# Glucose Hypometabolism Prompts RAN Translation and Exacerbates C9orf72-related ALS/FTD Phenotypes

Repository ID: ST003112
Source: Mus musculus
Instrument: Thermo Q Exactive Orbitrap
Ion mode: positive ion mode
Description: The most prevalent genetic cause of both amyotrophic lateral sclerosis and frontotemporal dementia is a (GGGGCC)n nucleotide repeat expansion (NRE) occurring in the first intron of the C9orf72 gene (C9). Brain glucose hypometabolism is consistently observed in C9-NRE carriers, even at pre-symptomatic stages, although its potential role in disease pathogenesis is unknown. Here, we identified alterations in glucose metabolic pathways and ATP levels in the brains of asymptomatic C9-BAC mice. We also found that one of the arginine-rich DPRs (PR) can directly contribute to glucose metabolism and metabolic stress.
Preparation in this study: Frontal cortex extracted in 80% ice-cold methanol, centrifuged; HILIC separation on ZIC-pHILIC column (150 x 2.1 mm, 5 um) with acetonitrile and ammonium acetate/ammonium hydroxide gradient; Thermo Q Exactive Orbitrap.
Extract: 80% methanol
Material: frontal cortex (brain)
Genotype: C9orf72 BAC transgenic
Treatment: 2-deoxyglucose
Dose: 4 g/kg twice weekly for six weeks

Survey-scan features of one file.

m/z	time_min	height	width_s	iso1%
163.140	0.71	2.8e4	64	-
83.058	0.85	3.1e4	46	-
536.164	1.26	2.7e5	5	43
391.283	1.26	2.7e5	5	28
136.021	1.26	2.2e5	5	-
213.159	1.26	1.8e5	5	-
610.182	1.26	1.6e5	5	56
133.079	1.26	4.2e4	10	-
240.231	1.26	3.9e4	8	-
686.199	1.26	3.5e4	7	-
279.158	1.26	3.1e4	7	-
170.128	1.32	4.0e4	37	-
391.283	1.46	3.1e5	5	29
136.021	1.46	2.7e5	5	-
536.164	1.46	2.4e5	5	48
213.159	1.46	1.6e5	5	-
610.182	1.46	1.6e5	5	54
133.079	1.46	3.7e4	7	-
149.023	1.46	3.6e4	11	-
265.176	1.60	3.6e4	29	-
122.547	1.67	2.5e4	10	-
100.112	1.76	2.3e5	20	-
104.107	1.76	1.1e5	34	-
72.784	1.85	7.1e4	11	-
713.778	1.87	4.4e5	8	43
532.332	1.87	3.1e5	9	-
714.447	1.87	2.4e5	9	77
728.454	1.87	2.4e5	13	105
496.568	1.87	2.3e5	13	-
485.312	1.87	1.8e5	10	-
576.026	1.87	1.2e5	13	81
78.936	1.87	1.0e5	10	-
98.448	1.87	5.1e4	10	-
551.099	1.89	4.0e5	10	39
561.856	1.89	3.8e5	10	-
93.501	1.89	1.9e5	18	-
488.305	1.89	1.9e5	14	-
572.862	1.89	1.8e5	10	-
509.976	1.89	1.8e5	11	85
95.946	1.89	1.5e5	6	-
81.383	1.89	1.5e5	5	-
72.785	1.89	1.5e5	10	-
554.336	1.89	1.4e5	9	-
72.822	1.89	1.3e5	11	-
931.577	1.89	1.3e5	5	-
83.829	1.89	1.3e5	10	-
96.002	1.89	1.2e5	10	-
88.720	1.89	1.1e5	11	-
91.053	1.89	1.0e5	9	-
755.975	1.89	9.9e4	17	-
91.166	1.89	8.1e4	8	-
74.415	1.89	6.3e4	10	-
71.228	1.89	5.7e4	8	-
562.356	1.91	4.7e5	10	-
995.612	1.91	3.5e5	14	114
485.061	1.91	3.2e5	9	-
71.192	1.91	2.1e5	9	-
71.154	1.91	2.1e5	11	-
83.716	1.91	2.0e5	18	-
91.111	1.91	1.9e5	17	-
613.373	1.91	1.6e5	13	-
93.557	1.91	1.6e5	13	-
480.645	1.91	1.6e5	20	-
86.275	1.91	1.2e5	17	-
598.027	1.91	1.1e5	9	-
91.109	1.91	8.8e4	11	-
465.969	1.91	6.8e4	17	-
86.274	1.91	6.4e4	11	-
100.838	1.91	5.1e4	8	-
562.106	1.93	3.7e5	10	46
517.325	1.93	3.4e5	10	79
473.631	1.93	3.3e5	6	44
573.113	1.93	3.0e5	9	-
679.415	1.93	2.7e5	9	-
573.364	1.93	2.5e5	8	-
88.665	1.93	2.4e5	17	-
86.218	1.93	1.3e5	13	-
98.393	1.93	9.2e4	13	-
482.632	1.93	8.0e4	10	-
71.153	1.93	7.5e4	14	-
584.371	1.93	7.4e4	10	-
376.258	1.95	4.4e5	17	-
78.881	1.95	4.3e5	17	-
540.595	1.95	3.6e5	11	-
86.163	1.95	3.5e5	19	-
502.648	1.95	2.9e5	15	117
546.677	1.95	2.8e5	8	-
91.055	1.95	2.6e5	14	-
78.824	1.95	2.3e5	15	-
81.270	1.95	2.2e5	17	-
74.045	1.95	2.1e5	8	-
73.988	1.95	1.9e5	15	-
488.643	1.95	1.8e5	15	-
561.351	1.95	1.8e5	8	104
539.325	1.95	1.8e5	8	71
78.880	1.95	1.7e5	15	-
86.162	1.95	1.7e5	19	-
81.326	1.95	1.6e5	15	-
497.305	1.95	1.5e5	14	-
584.119	1.95	1.4e5	9	-
495.300	1.95	1.2e5	15	-
88.721	1.95	8.7e4	9	-
93.499	1.95	7.3e4	14	-
96.058	1.95	4.1e4	9	-
442.336	1.97	4.4e5	15	-
76.435	1.97	4.4e5	18	-
71.544	1.97	4.3e5	17	-
81.327	1.97	4.1e5	15	-
83.773	1.97	3.5e5	15	-
88.609	1.97	3.1e5	17	-
843.526	1.97	3.0e5	14	-
73.933	1.97	2.9e5	15	-
974.602	1.97	2.8e5	14	59
86.219	1.97	2.8e5	18	-
71.487	1.97	2.6e5	15	-
76.378	1.97	2.6e5	18	-
743.463	1.97	2.4e5	14	-
78.937	1.97	1.8e5	13	-
76.491	1.97	1.7e5	10	-
76.434	1.97	1.7e5	18	-
81.383	1.97	1.7e5	6	-
71.543	1.97	1.6e5	17	-
434.311	1.97	1.6e5	20	-
83.772	1.97	1.5e5	15	-
909.565	1.97	1.5e5	13	-
83.829	1.97	1.4e5	9	-
583.685	1.97	1.4e5	9	-
88.608	1.97	1.3e5	15	-
88.663	1.97	1.1e5	15	-
743.128	1.97	8.1e4	15	-
195.137	1.97	5.7e4	8	-
93.612	1.97	5.0e4	13	-
755.474	1.99	4.1e5	18	-
484.810	1.99	3.2e5	13	-
458.957	1.99	2.6e5	13	-
960.589	1.99	1.9e5	17	-
452.945	1.99	1.6e5	18	-
524.652	1.99	1.6e5	18	-
404.218	1.99	1.5e5	8	-
387.192	1.99	1.5e5	10	-
291.215	1.99	1.4e5	10	-
366.284	1.99	7.8e4	10	-
222.169	2.01	4.1e5	9	-
308.242	2.01	2.5e5	10	-
953.090	2.01	2.0e5	17	-
579.371	2.01	1.8e5	10	-
591.366	2.01	1.8e5	13	-
306.263	2.04	3.0e5	11	-
443.948	2.04	2.0e5	11	80
689.907	2.04	1.3e5	9	-
71.599	2.04	1.2e5	17	-
443.339	2.04	1.2e5	11	-
872.537	2.04	8.8e4	18	-
423.273	2.06	4.0e5	14	42
250.200	2.06	2.2e5	10	-
711.919	2.06	1.2e5	24	78
755.945	2.06	1.0e5	15	-
266.159	2.08	4.5e5	9	-
467.801	2.08	4.0e5	19	42
367.268	2.08	1.7e5	11	-
317.323	2.08	1.3e5	11	-
667.894	2.08	1.2e5	15	-
916.564	2.08	9.3e4	22	-
623.868	2.08	9.2e4	10	-
400.289	2.10	3.4e5	13	30
379.247	2.10	2.2e5	18	-
332.295	2.10	1.9e5	24	-
271.114	2.10	1.5e5	4	-
512.830	2.10	1.4e5	9	-
828.513	2.10	1.1e5	15	-
172.169	2.10	9.8e4	10	-
961.593	2.10	9.7e4	11	-
645.881	2.10	9.1e4	20	-
416.248	2.10	6.5e4	11	-
230.138	2.10	3.7e4	8	-
228.195	2.12	3.0e5	20	-
401.260	2.12	2.6e5	15	48
207.158	2.12	2.5e5	9	-
383.262	2.12	2.3e5	9	-
220.177	2.12	1.7e5	18	-
331.208	2.12	1.6e5	11	-
191.163	2.12	1.5e5	10	-
696.435	2.12	1.5e5	15	41
214.179	2.12	1.4e5	8	-
280.114	2.12	1.3e5	8	-
740.460	2.12	1.2e5	11	-
504.299	2.12	6.5e4	13	-
173.080	2.14	1.5e5	9	-
224.185	2.14	1.3e5	9	-
328.195	2.14	1.3e5	6	-
83.829	2.14	8.2e4	10	-
690.409	2.14	6.8e4	13	-
249.169	2.14	6.6e4	13	-
332.314	2.16	2.1e5	20	30
107.070	2.16	2.0e5	192	-
652.409	2.16	1.7e5	14	37
503.316	2.16	1.2e5	9	-
86.219	2.16	1.2e5	9	-
243.206	2.16	1.0e5	13	-
289.285	2.16	4.6e4	13	-
